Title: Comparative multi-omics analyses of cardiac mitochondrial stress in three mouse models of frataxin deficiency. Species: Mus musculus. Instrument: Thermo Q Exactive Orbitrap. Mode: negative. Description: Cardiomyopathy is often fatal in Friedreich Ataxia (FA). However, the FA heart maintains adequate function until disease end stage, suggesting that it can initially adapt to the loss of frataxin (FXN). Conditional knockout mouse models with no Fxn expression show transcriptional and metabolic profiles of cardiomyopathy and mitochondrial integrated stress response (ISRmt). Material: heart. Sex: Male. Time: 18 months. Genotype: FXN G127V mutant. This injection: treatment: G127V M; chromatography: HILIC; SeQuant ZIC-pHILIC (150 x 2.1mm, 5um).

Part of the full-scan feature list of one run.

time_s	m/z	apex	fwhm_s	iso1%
358	140.071	1.3e4	56	-
358	146.036	1.3e4	17	-
358	417.322	1.3e4	35	-
358	83.014	1.2e4	18	-
358	118.030	1.1e4	10	-
359	190.072	1.6e4	12	-
361	148.061	9.1e4	30	-
361	109.000	3.6e4	31	-
361	158.118	2.0e4	13	-
361	216.124	1.9e4	12	-
361	193.062	1.8e4	56	-
361	139.023	1.6e4	35	-
361	293.175	1.6e4	14	-
361	135.056	1.5e4	56	-
361	276.145	1.4e4	6	-
361	244.985	1.4e4	80	-
361	203.046	1.2e4	15	-
361	130.060	1.1e4	13	-
362	92.928	8.2e4	6	-
362	127.001	7.6e4	249	-
362	170.833	4.1e4	14	-
362	144.103	2.1e4	26	-
362	138.002	2.0e4	150	-
362	172.134	1.8e4	12	-
362	125.900	1.8e4	9	-
362	149.947	1.6e4	9	-
362	152.012	1.4e4	31	-
362	145.062	1.3e4	11	-
363	282.039	6.1e4	17	-
363	112.987	2.0e4	9	-
363	383.024	1.9e4	15	-
363	243.073	1.5e4	10	-
363	279.023	1.4e4	10	-
363	124.015	1.3e4	37	-
363	344.073	1.3e4	17	-
364	301.021	4.5e4	15	-
364	200.056	3.9e4	20	-
364	289.067	2.8e4	15	-
364	192.103	1.9e4	83	-
364	378.061	1.8e4	11	-
364	234.033	1.4e4	6	-
364	106.041	1.4e4	31	-
364	100.012	1.1e4	6	-
366	133.992	9.7e4	14	-
366	401.051	2.6e4	14	-
366	180.033	1.9e4	11	-
366	181.050	1.4e4	87	-
366	112.055	1.4e4	11	-
366	145.025	1.1e4	20	-
367	407.068	4.1e4	17	-
367	487.132	2.8e4	9	-
367	202.029	2.5e4	9	-
367	407.055	2.3e4	13	-
367	244.059	2.2e4	13	-
367	345.030	1.5e4	12	-
367	285.026	1.4e4	45	-
367	347.047	1.3e4	13	-
368	385.074	2.6e4	13	-
368	299.161	2.4e4	17	-
368	328.040	2.2e4	15	-
368	264.145	1.4e4	11	-
368	389.291	1.3e4	18	-
368	162.077	1.3e4	27	-
370	483.055	2.7e4	9	-
370	168.066	2.6e4	121	-
370	147.066	2.1e4	46	-
370	243.052	1.6e4	13	-
370	463.011	1.5e4	6	-
370	205.025	1.4e4	45	-
371	195.087	2.0e4	14	-
371	119.031	1.6e4	83	-
371	138.039	1.3e4	53	-
372	213.124	8.5e4	14	-
372	228.051	2.1e4	23	-
372	112.056	1.4e4	33	-
372	144.992	1.3e4	26	-
373	150.001	8.0e4	101	-
373	146.908	7.0e4	26	-
373	138.056	3.8e4	35	-
373	150.042	2.9e4	64	-
373	112.988	2.5e4	14	-
373	178.880	2.3e4	10	-
373	245.077	2.0e4	10	-
375	263.117	3.3e4	11	-
375	119.039	1.8e4	140	-
375	108.020	1.4e4	44	-
375	265.114	1.3e4	6	-
375	271.046	1.2e4	8	-
376	379.101	2.4e4	10	-
376	118.059	1.5e4	10	-
376	144.045	1.4e4	19	-
376	186.041	1.3e4	24	-
376	128.018	1.1e4	24	-
377	135.025	2.6e4	6	-
378	302.012	1.9e4	17	-
378	125.047	1.6e4	52	-
380	194.987	6.4e4	17	-
380	128.040	2.0e4	46	-
380	250.948	1.8e4	13	-
381	293.020	9.7e4	17	-
381	277.043	5.5e4	17	-
381	157.013	2.8e4	19	-
381	435.032	2.2e4	14	-
381	232.999	2.2e4	15	-
381	114.002	1.8e4	153	-
381	296.974	1.6e4	18	-
381	198.077	1.1e4	22	-
382	149.989	6.6e4	48	-
382	138.031	4.4e4	57	-
382	128.030	2.4e4	150	-
382	175.051	1.6e4	158	-
382	209.056	1.5e4	8	-
382	127.034	1.4e4	19	-
382	162.982	1.2e4	6	-
384	171.008	1.1e5	14	-
384	136.028	9.6e4	15	-
384	136.891	8.0e4	26	-
384	149.988	7.4e4	40	-
384	274.993	4.9e4	18	-
384	148.906	3.2e4	27	-
384	173.005	3.1e4	13	-
384	128.031	2.2e4	9	-
384	220.119	1.8e4	9	-
384	276.990	1.6e4	14	-
384	146.013	1.4e4	49	-
384	152.071	1.4e4	30	-
384	194.049	1.3e4	9	-
384	136.991	1.3e4	13	-
384	309.025	1.2e4	6	-
385	375.054	7.3e4	13	-
385	451.041	3.5e4	12	-
385	135.895	3.0e4	18	-
385	350.979	2.6e4	15	-
385	190.072	2.5e4	14	-
385	369.037	2.4e4	13	-
385	533.044	2.1e4	13	-
385	183.006	1.8e4	17	-
385	268.976	1.7e4	13	-
385	457.058	1.6e4	10	-
385	185.045	1.5e4	56	-
385	197.045	1.5e4	37	-
385	151.008	1.5e4	33	-
385	301.056	1.1e4	9	-
386	375.023	8.3e4	17	-
386	359.046	8.0e4	18	25
386	217.021	5.0e4	15	-
386	163.051	1.8e4	146	-
386	351.010	1.7e4	10	-
386	335.001	1.6e4	15	-
386	193.993	1.4e4	10	-
386	88.012	1.2e4	41	-
387	321.019	4.5e4	19	-
387	299.024	1.7e4	12	-
387	108.974	1.6e4	100	-
387	132.900	1.5e4	18	-
389	98.967	7.8e4	22	-
389	112.988	2.3e4	28	-
389	97.041	1.3e4	37	-
389	269.212	1.3e4	59	-
390	381.028	3.0e4	18	-
390	397.005	2.7e4	19	-
390	457.027	1.6e4	6	-
390	185.057	1.3e4	9	-
390	125.044	1.3e4	41	-
391	281.248	1.5e4	19	-
393	109.008	3.6e4	112	-
393	85.004	2.9e4	73	-
393	144.045	1.5e4	56	-
393	152.012	1.4e4	41	-
394	132.868	1.6e4	5	-
394	166.062	1.2e4	13	-
394	198.041	1.2e4	32	-
394	108.020	1.2e4	22	-
395	170.833	4.4e4	25	-
395	374.992	3.8e4	28	-
395	168.836	3.7e4	21	-
395	226.083	1.9e4	12	-
395	204.066	1.6e4	26	-
395	191.046	1.5e4	121	-
395	421.002	1.1e4	10	-
397	381.009	6.5e4	22	-
397	365.031	5.7e4	23	26
397	132.982	4.8e4	80	-
397	447.034	2.6e4	16	-
397	463.012	2.6e4	19	-
397	236.992	2.2e4	72	-
397	356.964	2.1e4	19	-
397	204.970	1.8e4	19	-
397	263.012	1.8e4	18	-
397	523.020	1.6e4	17	-
397	340.987	1.6e4	14	-
397	343.037	1.5e4	23	-
398	181.009	4.8e4	26	-
398	441.017	3.8e4	22	-
398	256.996	3.1e4	28	-
398	456.995	2.4e4	21	-
398	338.998	2.1e4	21	-
398	119.039	1.8e4	92	-
398	119.025	1.8e4	30	-
398	150.948	1.5e4	19	-
